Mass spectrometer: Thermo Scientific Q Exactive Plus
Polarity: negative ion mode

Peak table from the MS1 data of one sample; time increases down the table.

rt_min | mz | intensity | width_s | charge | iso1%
12.14 | 367.213 | 8.3e4 | 12 | 1 | 34
12.15 | 492.333 | 5.7e5 | 2 | 1 | 32
12.15 | 223.134 | 3.6e5 | 3 | 1 | 17
12.15 | 463.307 | 2.6e5 | 3 | 1 | 30
12.15 | 513.253 | 1.4e5 | 3 | 1 | 27
12.15 | 459.297 | 8.7e4 | 7 | 1 | 29
12.16 | 538.321 | 2.5e5 | 3 | 1 | 35
12.16 | 451.217 | 1.3e5 | 4 | 1 | 27
12.17 | 249.056 | 1.2e5 | 3 | - | -
12.17 | 353.234 | 1.1e5 | 18 | - | -
12.17 | 197.808 | 1.1e5 | 5 | - | -
12.17 | 255.161 | 1.0e5 | 11 | - | -
12.17 | 195.811 | 9.4e4 | 5 | - | -
12.17 | 330.237 | 8.9e4 | 3 | - | -
12.18 | 267.161 | 8.5e4 | 2 | - | -
12.18 | 563.177 | 8.3e4 | 2 | - | -
12.18 | 783.601 | 9.4e5 | 2 | - | -
12.18 | 227.129 | 7.8e5 | 2 | 1 | 11
12.18 | 459.273 | 4.1e5 | 2 | - | -
12.18 | 537.216 | 3.8e5 | 2 | 1 | 32
12.18 | 422.313 | 2.6e5 | 2 | - | -
12.18 | 399.323 | 1.7e5 | 2 | - | -
12.18 | 306.175 | 1.5e5 | 2 | - | -
12.18 | 533.312 | 1.2e5 | 3 | - | -
12.18 | 393.229 | 1.1e5 | 7 | - | -
12.18 | 550.339 | 9.9e4 | 2 | - | -
12.18 | 521.295 | 7.9e4 | 3 | - | -
12.19 | 481.317 | 2.4e5 | 4 | - | -
12.19 | 512.269 | 1.8e5 | 4 | - | -
12.19 | 341.208 | 1.2e5 | 4 | - | -
12.21 | 511.328 | 4.8e5 | 6 | 1 | 38
12.21 | 328.162 | 4.0e5 | 4 | 2 | 53
12.21 | 311.187 | 3.4e5 | 3 | - | -
12.21 | 427.210 | 3.2e5 | 5 | - | -
12.21 | 313.072 | 2.6e5 | 5 | - | -
12.21 | 657.331 | 2.1e5 | 4 | - | -
12.21 | 301.627 | 1.9e5 | 16 | - | -
12.21 | 490.282 | 1.4e5 | 5 | - | -
12.21 | 413.255 | 1.3e5 | 16 | - | -
12.21 | 359.280 | 1.0e5 | 5 | - | -
12.22 | 353.083 | 8.8e5 | 3 | 1 | 13
12.22 | 442.072 | 6.7e5 | 3 | - | -
12.22 | 593.130 | 4.5e5 | 3 | - | -
12.22 | 743.473 | 4.4e5 | 3 | - | -
12.22 | 464.092 | 4.1e5 | 4 | - | -
12.22 | 90.397 | 2.9e5 | 3 | - | -
12.22 | 84.008 | 2.6e5 | 6 | - | -
12.22 | 468.260 | 2.6e5 | 3 | - | -
12.22 | 835.558 | 2.6e5 | 3 | - | -
12.22 | 452.975 | 2.3e5 | 5 | - | -
12.22 | 873.658 | 2.2e5 | 4 | 1 | 49
12.22 | 632.383 | 2.0e5 | 4 | - | -
12.22 | 407.016 | 1.7e5 | 5 | - | -
12.22 | 187.134 | 1.7e5 | 3 | - | -
12.22 | 375.185 | 1.6e5 | 4 | - | -
12.22 | 543.300 | 1.4e5 | 6 | - | -
12.22 | 481.281 | 1.3e5 | 25 | 1 | 45
12.22 | 369.228 | 1.3e5 | 8 | - | -
12.22 | 421.260 | 1.3e5 | 13 | - | -
12.22 | 527.323 | 1.2e5 | 5 | - | -
12.22 | 444.244 | 1.0e5 | 5 | - | -
12.22 | 534.312 | 1.0e5 | 6 | - | -
12.22 | 315.137 | 9.5e4 | 3 | - | -
12.22 | 583.385 | 9.4e4 | 6 | - | -
12.22 | 409.223 | 9.1e4 | 5 | - | -
12.22 | 427.270 | 8.7e4 | 6 | - | -
12.22 | 529.339 | 8.3e4 | 5 | - | -
12.22 | 495.279 | 8.2e4 | 24 | - | -
12.22 | 525.307 | 7.4e4 | 10 | - | -
12.23 | 507.205 | 5.7e5 | 5 | 1 | 30
12.23 | 113.323 | 4.8e5 | 3 | - | -
12.23 | 90.842 | 4.5e5 | 3 | - | -
12.23 | 467.301 | 4.1e5 | 18 | - | -
12.23 | 483.297 | 3.9e5 | 9 | - | -
12.23 | 97.439 | 3.6e5 | 3 | - | -
12.23 | 525.216 | 3.5e5 | 4 | 1 | 33
12.23 | 560.326 | 3.4e5 | 4 | 1 | 31
12.23 | 851.593 | 3.1e5 | 4 | 1 | 84
12.23 | 101.821 | 2.8e5 | 3 | - | -
12.23 | 439.271 | 2.7e5 | 15 | 1 | 28
12.23 | 465.286 | 2.4e5 | 11 | - | -
12.23 | 453.603 | 2.3e5 | 3 | - | -
12.23 | 441.195 | 2.1e5 | 3 | - | -
12.23 | 93.064 | 2.0e5 | 3 | - | -
12.23 | 507.296 | 1.9e5 | 6 | 1 | 47
12.23 | 491.302 | 1.7e5 | 19 | - | -
12.23 | 485.312 | 1.7e5 | 10 | - | -
12.23 | 857.664 | 1.6e5 | 5 | - | -
12.23 | 407.550 | 1.6e5 | 3 | - | -
12.23 | 402.232 | 1.6e5 | 4 | - | -
12.23 | 232.932 | 1.6e5 | 5 | - | -
12.23 | 457.281 | 1.4e5 | 24 | - | -
12.23 | 553.320 | 1.2e5 | 5 | - | -
12.23 | 497.312 | 1.2e5 | 10 | - | -
12.23 | 869.534 | 1.1e5 | 4 | - | -
12.23 | 377.197 | 1.0e5 | 4 | - | -
12.23 | 248.922 | 1.0e5 | 4 | - | -
12.23 | 391.213 | 9.3e4 | 6 | - | -
12.23 | 602.337 | 8.7e4 | 11 | - | -
12.25 | 91.004 | 2.0e5 | 664 | - | -
12.25 | 915.545 | 2.0e5 | 5 | 1 | 61
12.25 | 495.296 | 1.9e5 | 5 | - | -
12.25 | 499.200 | 1.5e5 | 2 | - | -
12.25 | 584.326 | 1.5e5 | 10 | - | -
12.25 | 377.233 | 1.5e5 | 5 | - | -
12.25 | 325.202 | 1.3e5 | 11 | - | -
12.25 | 356.208 | 8.7e4 | 7 | - | -
12.25 | 488.269 | 8.4e4 | 7 | - | -
12.25 | 548.208 | 7.8e4 | 5 | - | -
12.25 | 567.391 | 7.4e4 | 38 | - | -
12.26 | 492.259 | 4.4e5 | 6 | 1 | 31
12.26 | 553.211 | 3.8e5 | 6 | 1 | 33
12.27 | 399.275 | 1.7e5 | 11 | - | -
12.27 | 417.053 | 1.4e5 | 2 | - | -
12.27 | 379.213 | 9.6e4 | 9 | - | -
12.27 | 465.238 | 8.3e4 | 8 | - | -
12.29 | 637.156 | 8.7e5 | 3 | 1 | 32
12.29 | 514.279 | 2.4e5 | 7 | - | -
12.29 | 360.276 | 2.3e5 | 6 | - | -
12.29 | 285.207 | 2.0e5 | 3 | - | -
12.29 | 543.255 | 1.4e5 | 3 | - | -
12.29 | 545.325 | 1.3e5 | 3 | - | -
12.29 | 497.258 | 8.2e4 | 3 | - | -
12.30 | 499.310 | 7.4e5 | 3 | 1 | 29
12.30 | 257.176 | 3.6e5 | 3 | - | -
12.30 | 431.171 | 1.7e5 | 4 | - | -
12.31 | 481.353 | 4.4e5 | 3 | 1 | 35
12.31 | 404.248 | 3.5e5 | 4 | 1 | 22
12.31 | 557.315 | 3.1e5 | 4 | - | -
12.31 | 447.312 | 1.7e5 | 3 | - | -
12.31 | 269.176 | 1.2e5 | 3 | - | -
12.31 | 463.271 | 1.1e5 | 20 | - | -
12.31 | 351.182 | 1.1e5 | 4 | - | -
12.33 | 465.305 | 6.8e5 | 33 | 1 | 27
12.33 | 537.216 | 6.6e5 | 4 | 1 | 28
12.33 | 495.333 | 6.6e5 | 15 | 1 | 30
12.33 | 514.339 | 6.2e5 | 3 | 1 | 28
12.33 | 529.284 | 4.6e5 | 3 | 1 | 30
12.33 | 821.579 | 4.5e5 | 3 | - | -
12.33 | 487.319 | 3.6e5 | 4 | 1 | 20
12.33 | 536.359 | 3.4e5 | 12 | 1 | 31
12.33 | 537.326 | 3.0e5 | 4 | - | -
12.33 | 539.359 | 2.8e5 | 14 | 1 | 41
12.33 | 469.317 | 2.5e5 | 20 | 1 | 38
12.33 | 117.929 | 2.3e5 | 144 | - | -
12.33 | 109.324 | 2.3e5 | 3 | - | -
12.33 | 187.942 | 2.2e5 | 4 | - | -
12.33 | 423.275 | 1.9e5 | 18 | 1 | 36
12.33 | 537.344 | 1.8e5 | 16 | - | -
12.33 | 429.207 | 1.5e5 | 6 | - | -
12.33 | 484.300 | 1.2e5 | 11 | - | -
12.33 | 630.368 | 1.2e5 | 17 | - | -
12.33 | 468.305 | 1.1e5 | 15 | - | -
12.33 | 541.375 | 1.1e5 | 19 | - | -
12.33 | 558.311 | 8.9e4 | 16 | - | -
12.33 | 519.333 | 8.9e4 | 38 | - | -
12.33 | 169.026 | 8.7e4 | 12 | - | -
12.33 | 571.294 | 8.6e4 | 5 | - | -
12.33 | 553.359 | 8.4e4 | 5 | 1 | 46
12.33 | 381.229 | 8.3e4 | 7 | - | -
12.33 | 500.358 | 7.3e4 | 8 | - | -
12.34 | 450.261 | 3.9e5 | 3 | - | -
12.34 | 727.188 | 3.7e5 | 3 | 1 | 43
12.34 | 449.327 | 3.0e5 | 4 | 1 | 31
12.34 | 353.083 | 1.9e5 | 4 | - | -
12.34 | 417.265 | 1.8e5 | 3 | - | -
12.34 | 605.202 | 8.2e4 | 5 | - | -
12.34 | 527.260 | 7.6e4 | 5 | - | -
12.34 | 656.383 | 7.4e4 | 10 | - | -
12.35 | 571.086 | 3.5e5 | 3 | - | -
12.35 | 327.218 | 1.2e5 | 8 | - | -
12.35 | 521.258 | 1.2e5 | 5 | - | -
12.35 | 141.868 | 8.0e4 | 7 | - | -
12.37 | 283.061 | 2.1e5 | 2 | - | -
12.37 | 101.981 | 2.1e5 | 3 | - | -
12.37 | 583.292 | 1.2e5 | 3 | - | -
12.37 | 214.880 | 1.2e5 | 9 | - | -
12.37 | 569.113 | 8.2e4 | 3 | - | -
12.37 | 197.808 | 7.7e4 | 3 | - | -
12.38 | 487.343 | 3.0e5 | 3 | - | -
12.38 | 533.348 | 2.9e5 | 3 | - | -
12.38 | 477.322 | 1.4e5 | 5 | - | -
12.38 | 444.243 | 1.2e5 | 3 | - | -
12.38 | 374.201 | 7.4e4 | 12 | - | -
12.40 | 379.076 | 5.3e5 | 3 | 1 | 14
12.40 | 1185.480 | 4.4e5 | 3 | - | -
12.40 | 637.156 | 3.1e5 | 3 | - | -
12.40 | 509.312 | 3.0e5 | 16 | 1 | 35
12.40 | 661.117 | 2.4e5 | 3 | 1 | 35
12.40 | 378.192 | 2.2e5 | 3 | - | -
12.40 | 589.304 | 1.8e5 | 5 | 1 | 41
12.40 | 464.093 | 1.7e5 | 3 | - | -
12.40 | 983.650 | 1.6e5 | 4 | 1 | 65
12.40 | 442.072 | 1.4e5 | 4 | - | -
12.40 | 999.645 | 1.4e5 | 4 | 1 | 62
12.40 | 377.210 | 1.3e5 | 4 | - | -
12.40 | 486.095 | 1.2e5 | 3 | - | -
12.40 | 693.055 | 1.1e5 | 3 | - | -
12.40 | 356.172 | 1.1e5 | 3 | - | -
12.40 | 417.232 | 1.0e5 | 4 | - | -
